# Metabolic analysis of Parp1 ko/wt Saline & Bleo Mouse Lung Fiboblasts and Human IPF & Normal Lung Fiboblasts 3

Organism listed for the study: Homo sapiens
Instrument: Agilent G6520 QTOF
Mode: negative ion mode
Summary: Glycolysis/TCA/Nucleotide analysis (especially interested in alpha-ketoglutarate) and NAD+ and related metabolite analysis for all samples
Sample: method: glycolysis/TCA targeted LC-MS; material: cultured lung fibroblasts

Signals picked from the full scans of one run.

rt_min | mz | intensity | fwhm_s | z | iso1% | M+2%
0.31 | 151.054 | 2.4e3 | 12 | - | - | -
0.58 | 241.218 | 1.6e3 | 32 | - | - | -
1.05 | 151.053 | 1.6e3 | 7 | - | - | -
1.06 | 154.946 | 1.6e3 | 61 | - | - | -
1.10 | 249.034 | 4.2e3 | 86 | - | - | -
1.36 | 151.054 | 1.9e3 | 8 | - | - | -
1.38 | 284.266 | 1.7e3 | 55 | - | - | -
1.41 | 171.137 | 2.0e3 | 90 | - | - | -
1.43 | 157.121 | 2.0e3 | 10 | - | - | -
1.58 | 208.934 | 2.2e3 | 70 | - | - | -
1.75 | 574.480 | 1.9e3 | 9 | 1 | 35 | -
1.76 | 242.176 | 1.6e3 | 9 | - | - | -
1.83 | 176.045 | 1.7e3 | 24 | - | - | -
1.85 | 248.042 | 1.9e3 | 8 | - | - | -
1.86 | 249.036 | 5.2e3 | 11 | - | - | -
1.90 | 208.934 | 1.6e3 | 10 | - | - | -
1.91 | 154.946 | 1.8e3 | 48 | - | - | -
1.96 | 768.520 | 1.6e3 | 30 | - | - | -
1.98 | 795.547 | 2.0e3 | 35 | - | - | -
1.98 | 796.547 | 1.7e3 | 34 | 1 | 50 | -
2.01 | 766.516 | 3.2e3 | 34 | - | - | -
2.03 | 695.310 | 6.9e3 | 17 | 1 | 37 | 16
2.05 | 596.524 | 6.6e3 | 27 | 1 | 48 | 21
2.05 | 1062.016 | 2.0e3 | 28 | - | - | -
2.06 | 586.495 | 1.1e4 | 31 | 1 | 39 | 37
2.06 | 572.479 | 1.0e4 | 34 | 1 | 42 | 47
2.06 | 610.539 | 6.7e3 | 28 | 1 | 43 | 10
2.06 | 536.502 | 2.1e3 | 32 | - | - | -
2.06 | 367.212 | 1.8e3 | 29 | - | - | -
2.08 | 820.581 | 3.5e3 | 30 | 1 | 46 | 39
2.08 | 550.518 | 2.1e3 | 32 | - | - | -
2.08 | 843.584 | 1.9e3 | 29 | - | - | -
2.10 | 703.549 | 2.7e3 | 17 | - | - | -
2.11 | 550.520 | 2.1e3 | 14 | - | - | -
2.15 | 804.577 | 2.4e3 | 21 | 1 | 41 | -
2.15 | 474.221 | 1.6e3 | 35 | 1 | 22 | -
2.16 | 818.586 | 1.0e4 | 28 | 1 | 50 | -
2.16 | 814.550 | 1.7e3 | 33 | - | - | -
2.18 | 445.186 | 1.3e4 | 35 | - | - | -
2.18 | 790.557 | 6.9e3 | 29 | 1 | 48 | 79
2.18 | 239.158 | 6.4e3 | 34 | 1 | 18 | 10
2.18 | 761.580 | 5.5e3 | 24 | - | - | -
2.18 | 844.597 | 4.2e3 | 29 | - | - | -
2.18 | 242.176 | 3.4e3 | 34 | - | - | -
2.18 | 842.576 | 3.4e3 | 30 | - | - | -
2.18 | 283.202 | 2.9e3 | 27 | 1 | 21 | -
2.18 | 343.169 | 1.7e3 | 36 | - | - | -
2.20 | 816.569 | 6.5e3 | 28 | - | - | -
2.20 | 794.545 | 4.1e3 | 36 | - | - | -
2.20 | 299.179 | 3.2e3 | 36 | - | - | -
2.20 | 868.600 | 2.6e3 | 30 | - | - | -
2.20 | 846.615 | 2.4e3 | 24 | 1 | 55 | -
2.20 | 763.580 | 1.7e3 | 26 | - | - | -
2.20 | 570.465 | 1.6e3 | 35 | - | - | -
2.21 | 866.587 | 2.6e3 | 25 | 1 | 51 | -
2.21 | 764.544 | 1.9e3 | 18 | - | - | -
2.23 | 840.569 | 3.0e3 | 31 | 1 | 52 | -
2.23 | 682.586 | 3.0e3 | 37 | - | - | -
2.25 | 817.573 | 3.3e3 | 29 | - | - | -
2.26 | 762.578 | 2.9e3 | 27 | - | - | -
2.26 | 845.606 | 2.1e3 | 29 | - | - | -
2.26 | 680.573 | 1.9e3 | 29 | 1 | 58 | -
2.28 | 446.189 | 4.0e3 | 35 | - | - | -
2.28 | 706.631 | 2.0e3 | 31 | 1 | 50 | -
2.30 | 185.111 | 3.6e3 | 30 | - | - | -
2.35 | 473.216 | 4.6e3 | 36 | - | - | -
2.35 | 219.174 | 1.7e3 | 35 | - | - | -
2.36 | 59.014 | 1.1e4 | 38 | - | - | -
2.40 | 205.159 | 2.2e3 | 32 | - | - | -
2.46 | 165.041 | 3.5e3 | 38 | - | - | -
2.50 | 239.060 | 4.8e3 | 38 | - | - | -
2.51 | 223.027 | 3.5e3 | 39 | 1 | 23 | 21
2.51 | 261.064 | 1.7e3 | 6 | - | - | -
2.53 | 93.034 | 3.3e3 | 16 | - | - | -
2.53 | 313.079 | 3.0e3 | 38 | - | - | -
2.55 | 421.143 | 2.1e3 | 42 | 1 | 29 | -
2.56 | 123.044 | 1.0e5 | 17 | 1 | 8 | -
2.56 | 121.029 | 4.4e4 | 17 | 1 | 9 | -
2.56 | 199.076 | 1.9e4 | 10 | 1 | 14 | -
2.58 | 409.310 | 2.0e4 | 7 | 1 | 29 | 6
2.58 | 857.973 | 3.1e3 | 67 | 1 | 20 | -
2.60 | 955.971 | 3.2e5 | 70 | - | - | -
2.60 | 957.968 | 1.0e5 | 70 | - | - | -
2.60 | 235.179 | 2.4e3 | 13 | - | - | -
2.60 | 1005.969 | 2.2e3 | 73 | - | - | -
2.60 | 755.982 | 2.2e3 | 62 | - | - | -
2.60 | 856.978 | 1.9e3 | 28 | - | - | -
2.60 | 150.932 | 1.6e3 | 18 | - | - | -
2.61 | 939.999 | 1.2e4 | 19 | 1 | 20 | 4
2.61 | 715.973 | 2.3e3 | 16 | - | - | -
2.63 | 105.034 | 2.2e3 | 19 | - | - | -
2.65 | 229.086 | 6.9e4 | 12 | 1 | 16 | 2
2.65 | 335.127 | 4.1e3 | 12 | 1 | 30 | -
2.65 | 227.071 | 2.7e3 | 16 | - | - | -
2.65 | 983.996 | 2.5e3 | 159 | - | - | -
2.65 | 554.342 | 2.2e3 | 10 | - | - | -
2.65 | 293.054 | 1.6e3 | 22 | - | - | -
2.66 | 956.973 | 5.7e4 | 117 | - | - | -
2.66 | 958.971 | 2.0e4 | 116 | 1 | 17 | 2
2.66 | 818.588 | 6.6e3 | 9 | 1 | 50 | 33
2.66 | 761.579 | 6.5e3 | 8 | 1 | 56 | -
2.66 | 737.532 | 2.8e3 | 23 | 1 | 53 | -
2.68 | 153.055 | 3.7e4 | 18 | 1 | 10 | 2
2.68 | 233.154 | 6.2e3 | 9 | 1 | 26 | -
2.68 | 257.080 | 3.0e3 | 12 | - | - | -
2.68 | 211.076 | 2.9e3 | 8 | - | - | -
2.68 | 844.607 | 2.4e3 | 10 | - | - | -
2.68 | 241.216 | 1.6e3 | 78 | - | - | -
2.70 | 151.044 | 3.9e3 | 13 | - | - | -
2.71 | 259.097 | 9.8e4 | 12 | 1 | 17 | 3
2.71 | 365.138 | 7.4e3 | 13 | 1 | 29 | -
2.71 | 135.045 | 4.9e3 | 16 | - | - | -
2.73 | 295.072 | 6.5e3 | 12 | - | - | -
2.73 | 401.115 | 2.9e3 | 12 | 1 | 26 | 31
2.73 | 296.078 | 2.4e3 | 8 | - | - | -
2.73 | 297.072 | 2.2e3 | 11 | - | - | -
2.75 | 241.088 | 4.4e3 | 9 | 1 | 14 | -
2.75 | 150.001 | 1.7e3 | 8 | - | - | -
2.78 | 792.556 | 4.2e3 | 19 | 1 | 46 | -
2.78 | 788.525 | 3.6e3 | 15 | 1 | 57 | -
2.78 | 778.563 | 1.8e3 | 23 | - | - | -
2.80 | 396.153 | 2.2e3 | 17 | - | - | -
2.81 | 766.537 | 2.1e4 | 16 | 1 | 48 | 20
2.81 | 764.523 | 1.2e4 | 14 | 1 | 41 | -
2.81 | 790.545 | 6.3e3 | 19 | 1 | 45 | -
2.81 | 774.541 | 4.9e3 | 14 | 1 | 45 | -
2.81 | 762.514 | 4.5e3 | 11 | 1 | 51 | -
2.81 | 772.526 | 4.4e3 | 14 | 1 | 44 | -
2.81 | 776.554 | 3.3e3 | 17 | 1 | 53 | -
2.81 | 327.090 | 2.8e3 | 12 | - | - | -
2.83 | 748.527 | 1.7e4 | 14 | 1 | 49 | -
2.83 | 750.541 | 1.3e4 | 17 | 1 | 50 | 25
2.83 | 746.512 | 8.3e3 | 13 | 1 | 46 | -
2.83 | 325.083 | 7.6e3 | 19 | - | - | -
2.83 | 738.511 | 4.9e3 | 14 | 1 | 48 | -
2.83 | 740.521 | 3.0e3 | 15 | 1 | 45 | -
2.83 | 720.497 | 2.7e3 | 12 | 1 | 44 | -
2.83 | 743.539 | 2.6e3 | 22 | - | - | -
2.85 | 722.511 | 1.6e4 | 15 | 1 | 53 | 20
2.85 | 736.522 | 3.5e3 | 15 | - | - | -
2.85 | 744.551 | 3.4e3 | 31 | 1 | 41 | -
2.85 | 431.124 | 3.3e3 | 19 | 1 | 27 | 26
2.86 | 289.107 | 5.2e4 | 17 | 1 | 18 | 2
2.86 | 271.097 | 2.6e3 | 18 | 1 | 22 | -
2.88 | 395.149 | 8.0e3 | 17 | - | - | -
2.88 | 742.536 | 5.8e3 | 22 | - | - | -
2.88 | 716.522 | 4.5e3 | 24 | 1 | 49 | 19
2.88 | 714.507 | 2.9e3 | 15 | 1 | 42 | -
2.88 | 700.526 | 2.2e3 | 30 | 1 | 63 | 41
2.88 | 726.539 | 1.9e3 | 14 | 1 | 48 | 64
2.95 | 245.077 | 3.4e3 | 57 | - | - | -
2.95 | 264.158 | 1.8e3 | 16 | - | - | -
2.96 | 183.065 | 1.6e3 | 15 | - | - | -
3.00 | 261.062 | 2.2e3 | 15 | - | - | -
3.03 | 320.121 | 2.1e3 | 19 | - | - | -
3.05 | 461.135 | 1.9e3 | 20 | 1 | 37 | -
3.06 | 326.108 | 8.8e3 | 48 | - | - | -
3.08 | 425.159 | 6.5e3 | 16 | 1 | 29 | 8
3.11 | 319.118 | 9.9e3 | 23 | - | - | -
3.13 | 243.061 | 1.2e4 | 48 | 1 | 14 | -
3.13 | 355.094 | 3.0e3 | 22 | - | - | -
3.13 | 388.154 | 3.0e3 | 16 | 1 | 29 | -
3.15 | 279.038 | 1.2e4 | 44 | 1 | 12 | -
3.15 | 281.042 | 4.9e3 | 53 | - | - | -
3.18 | 304.063 | 3.8e3 | 42 | - | - | -
3.23 | 302.065 | 9.0e3 | 45 | 1 | 21 | -
3.23 | 455.172 | 2.0e3 | 26 | - | - | -
3.25 | 869.530 | 4.3e3 | 15 | 1 | 49 | -
3.25 | 794.540 | 1.7e3 | 5 | - | - | -
3.26 | 865.501 | 1.7e4 | 14 | 1 | 60 | -
3.26 | 841.501 | 9.8e3 | 15 | - | - | -
3.26 | 867.514 | 9.5e3 | 14 | 1 | 44 | -
3.26 | 845.531 | 2.9e3 | 16 | - | - | -
3.28 | 840.491 | 1.6e3 | 15 | - | - | -
3.30 | 266.089 | 4.4e3 | 51 | 1 | 18 | -
3.31 | 842.505 | 5.1e3 | 15 | - | - | -
3.33 | 819.516 | 1.4e4 | 14 | 1 | 47 | -
3.33 | 817.502 | 8.3e3 | 15 | 1 | 48 | -
3.33 | 843.514 | 6.5e3 | 15 | 1 | 53 | -
3.33 | 793.504 | 3.9e3 | 17 | - | - | -
3.33 | 839.486 | 3.0e3 | 15 | - | - | -
3.33 | 464.312 | 2.5e3 | 18 | - | - | -
3.35 | 795.519 | 4.3e3 | 18 | 1 | 51 | -
3.36 | 797.531 | 2.3e3 | 20 | 1 | 46 | -
3.36 | 794.521 | 2.3e3 | 13 | - | - | -
3.36 | 462.298 | 2.1e3 | 17 | - | - | -
3.40 | 480.307 | 6.7e3 | 15 | - | - | -
3.40 | 605.994 | 2.0e3 | 17 | - | - | -
3.41 | 478.292 | 4.6e3 | 18 | 1 | 30 | -
3.43 | 261.061 | 2.2e3 | 14 | - | - | -
3.43 | 489.275 | 2.0e3 | 14 | - | - | -
3.45 | 500.276 | 4.8e3 | 18 | 1 | 34 | -
3.45 | 481.310 | 1.7e3 | 13 | - | - | -
3.46 | 473.281 | 3.2e3 | 15 | 1 | 35 | -
3.46 | 436.282 | 2.5e3 | 17 | 1 | 39 | -
3.46 | 524.277 | 1.7e3 | 17 | - | - | -
3.48 | 769.507 | 1.7e3 | 31 | 1 | 59 | -
3.51 | 421.225 | 1.6e5 | 15 | 1 | 22 | 8
3.51 | 772.521 | 3.0e3 | 39 | - | - | -
3.51 | 335.224 | 2.3e3 | 19 | 1 | 21 | -
